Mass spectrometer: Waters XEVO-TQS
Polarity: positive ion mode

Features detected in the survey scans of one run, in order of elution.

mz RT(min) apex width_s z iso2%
604.629 9.06 3.7e7 14 - -
657.960 9.06 3.7e7 16 - -
603.925 9.06 3.6e7 10 - -
761.098 9.06 3.4e7 22 - -
849.894 9.09 8.4e7 75 - -
577.740 9.09 8.3e7 55 - -
850.086 9.09 8.0e7 73 - -
577.804 9.09 7.4e7 65 - -
577.932 9.09 6.5e7 53 - -
601.108 9.09 6.4e7 73 - -
577.868 9.09 6.2e7 63 - -
656.167 9.09 5.5e7 22 - -
656.103 9.09 5.0e7 27 - -
656.231 9.09 5.0e7 22 - -
716.283 9.09 4.8e7 20 - -
578.444 9.09 4.6e7 10 - -
578.508 9.09 4.5e7 14 - -
760.202 9.09 4.5e7 20 - -
655.847 9.09 4.5e7 22 - -
846.117 9.09 4.2e7 12 - -
716.219 9.09 4.1e7 16 - -
602.965 9.09 4.0e7 10 - -
578.636 9.09 3.9e7 10 - -
578.572 9.09 3.8e7 12 - -
628.318 9.09 3.7e7 8 - -
820.445 9.09 3.7e7 10 - -
716.091 9.09 3.7e7 18 - -
672.365 9.09 3.7e7 14 - -
672.429 9.09 3.7e7 8 - -
716.027 9.09 3.5e7 16 - -
716.604 9.09 3.5e7 16 - -
820.253 9.09 3.5e7 14 - -
801.495 9.13 8.1e7 41 - -
801.687 9.13 7.9e7 41 - -
850.022 9.13 7.6e7 73 - -
801.303 9.13 7.2e7 45 - -
801.751 9.13 6.9e7 41 - -
802.135 9.13 6.2e7 45 - -
801.175 9.13 5.8e7 24 - -
601.044 9.13 5.8e7 77 - -
814.427 9.13 5.7e7 86 - -
814.363 9.13 5.7e7 86 - -
814.107 9.13 5.2e7 51 - -
603.669 9.13 5.1e7 16 - -
760.266 9.13 5.0e7 20 - -
760.330 9.13 4.8e7 20 - -
804.568 9.13 4.7e7 24 - -
760.138 9.13 4.5e7 20 - -
804.440 9.13 4.4e7 20 - -
804.504 9.13 4.4e7 22 - -
804.056 9.13 4.4e7 20 - -
716.411 9.13 4.3e7 16 - -
802.775 9.13 4.2e7 22 - -
716.347 9.13 4.2e7 14 - -
716.155 9.13 4.1e7 16 - -
672.237 9.13 4.1e7 10 - -
760.458 9.13 4.1e7 20 - -
603.797 9.13 4.0e7 12 - -
716.475 9.13 3.9e7 20 - -
760.650 9.13 3.9e7 20 - -
804.632 9.13 3.9e7 22 - -
716.540 9.13 3.8e7 18 - -
820.317 9.13 3.7e7 14 - -
628.382 9.13 3.7e7 10 - -
628.190 9.13 3.7e7 10 - -
672.301 9.13 3.7e7 10 - -
760.010 9.13 3.6e7 20 - -
628.446 9.13 3.6e7 8 - -
804.696 9.13 3.5e7 18 - -
789.715 9.13 3.5e7 22 - -
789.779 9.13 3.5e7 14 - -
628.126 9.13 3.5e7 12 - -
672.493 9.13 3.4e7 12 - -
760.714 9.13 3.4e7 16 - -
761.226 9.13 3.4e7 14 - -
820.509 9.13 3.4e7 12 - -
804.760 9.13 3.4e7 16 - -
672.173 9.13 3.4e7 14 - -
672.109 9.13 3.3e7 8 - -
761.034 9.13 3.2e7 16 - -
658.024 9.13 3.2e7 8 - -
801.559 9.16 8.2e7 41 - -
801.623 9.16 8.2e7 41 - -
813.595 9.16 7.7e7 43 - -
813.467 9.16 7.7e7 43 - -
813.531 9.16 7.6e7 49 - -
801.431 9.16 7.6e7 41 - -
801.367 9.16 7.4e7 43 - -
813.403 9.16 7.3e7 45 - -
813.659 9.16 7.1e7 45 - -
813.275 9.16 6.9e7 51 - -
813.723 9.16 6.9e7 47 - -
801.815 9.16 6.8e7 43 - -
813.339 9.16 6.8e7 53 - -
813.787 9.16 6.7e7 43 - -
801.239 9.16 6.5e7 45 - -
787.026 9.16 6.3e7 22 - -
801.879 9.16 6.1e7 45 - -
802.199 9.16 6.0e7 27 - -
814.171 9.16 6.0e7 53 - -
813.211 9.16 5.9e7 53 - -
802.007 9.16 5.8e7 24 - -
814.491 9.16 5.6e7 53 - -
814.555 9.16 5.5e7 51 - -
813.851 9.16 5.4e7 51 - -
813.915 9.16 5.4e7 47 - -
802.519 9.16 5.3e7 22 - -
814.043 9.16 5.3e7 24 - -
802.583 9.16 5.2e7 22 - -
813.147 9.16 5.0e7 24 - -
804.312 9.16 4.8e7 20 - -
814.683 9.16 4.7e7 51 - -
801.111 9.16 4.7e7 22 - -
804.248 9.16 4.7e7 24 - -
804.376 9.16 4.7e7 22 - -
802.647 9.16 4.6e7 22 - -
804.184 9.16 4.5e7 22 - -
804.120 9.16 4.3e7 22 - -
760.522 9.16 4.2e7 22 - -
760.074 9.16 4.2e7 20 - -
814.811 9.16 4.2e7 24 - -
760.586 9.16 4.1e7 16 - -
803.992 9.16 4.0e7 18 - -
576.843 9.16 3.8e7 14 - -
813.082 9.16 3.8e7 16 - -
628.510 9.16 3.6e7 8 - -
820.189 9.16 3.2e7 16 - -
813.979 9.19 5.1e7 24 - -
802.839 9.19 3.9e7 16 - -
817.884 9.19 3.8e7 20 - -
802.903 9.19 3.3e7 16 - -
146.366 9.23 6.1e7 31 - -
837.538 9.23 5.4e7 10 - -
837.602 9.23 5.2e7 12 - -
363.572 9.23 4.2e7 6 - -
358.257 9.23 4.1e7 8 - -
147.454 9.26 7.6e7 12 - -
802.455 9.26 6.9e7 22 - -
815.003 9.26 6.7e7 53 - -
802.263 9.26 6.6e7 24 - -
801.943 9.26 6.5e7 24 - -
145.533 9.26 6.5e7 12 - -
802.327 9.26 6.5e7 24 - -
802.391 9.26 6.4e7 22 - -
802.071 9.26 5.6e7 24 - -
802.711 9.26 5.0e7 22 - -
789.587 9.26 4.6e7 24 - -
789.651 9.26 4.4e7 24 - -
817.948 9.26 3.8e7 8 - -
56.129 9.33 2.1e7 8 - -
55.937 9.33 2.0e7 8 - -
236.147 9.33 1.8e7 8 - -
58.947 9.36 5.3e7 10 - -
59.011 9.36 5.2e7 10 - -
59.139 9.36 5.0e7 10 - -
59.075 9.36 4.9e7 8 - -
58.883 9.36 4.6e7 10 - -
58.755 9.36 4.4e7 10 - -
59.267 9.36 4.4e7 8 - -
58.819 9.36 4.4e7 8 - -
59.203 9.36 4.3e7 10 - -
59.331 9.36 4.3e7 8 - -
58.691 9.36 3.7e7 10 - -
58.627 9.36 3.4e7 10 - -
58.563 9.36 2.6e7 10 - -
59.395 9.36 2.5e7 8 - -
55.809 9.36 2.0e7 8 - -
56.257 9.36 1.9e7 6 - -
58.499 9.36 1.6e7 8 - -
59.587 9.36 1.0e7 8 - -
59.459 9.36 9.2e6 6 - -
279.498 9.36 8.7e6 10 - -
227.118 9.40 8.1e6 8 - -
279.562 9.40 7.8e6 8 - -
226.926 9.43 5.8e6 12 - -
183.893 9.43 4.6e6 18 - -
226.734 9.43 4.2e6 8 - -
155.588 9.47 8.4e6 8 - -
156.036 9.47 7.5e6 12 - -
155.844 9.47 7.0e6 10 - -
155.972 9.47 6.8e6 12 - -
155.652 9.47 6.6e6 8 - -
155.780 9.47 6.0e6 14 - -
155.524 9.47 5.0e6 31 - -
267.716 9.47 5.0e6 12 - -
182.036 9.47 4.5e6 18 - -
184.341 9.47 2.9e6 12 - -
140.154 9.50 2.4e7 10 - -
156.100 9.50 7.1e6 12 - -
155.716 9.50 6.8e6 10 - -
138.745 9.50 5.9e6 27 - -
138.617 9.50 5.4e6 24 - -
181.972 9.50 4.5e6 20 - -
143.292 9.50 4.3e6 24 - -
98.142 9.50 4.3e6 12 - -
156.292 9.50 3.9e6 10 - -
97.694 9.50 3.7e6 16 - -
97.630 9.50 3.6e6 10 - -
97.822 9.50 3.5e6 20 - -
98.270 9.50 2.6e6 8 - -
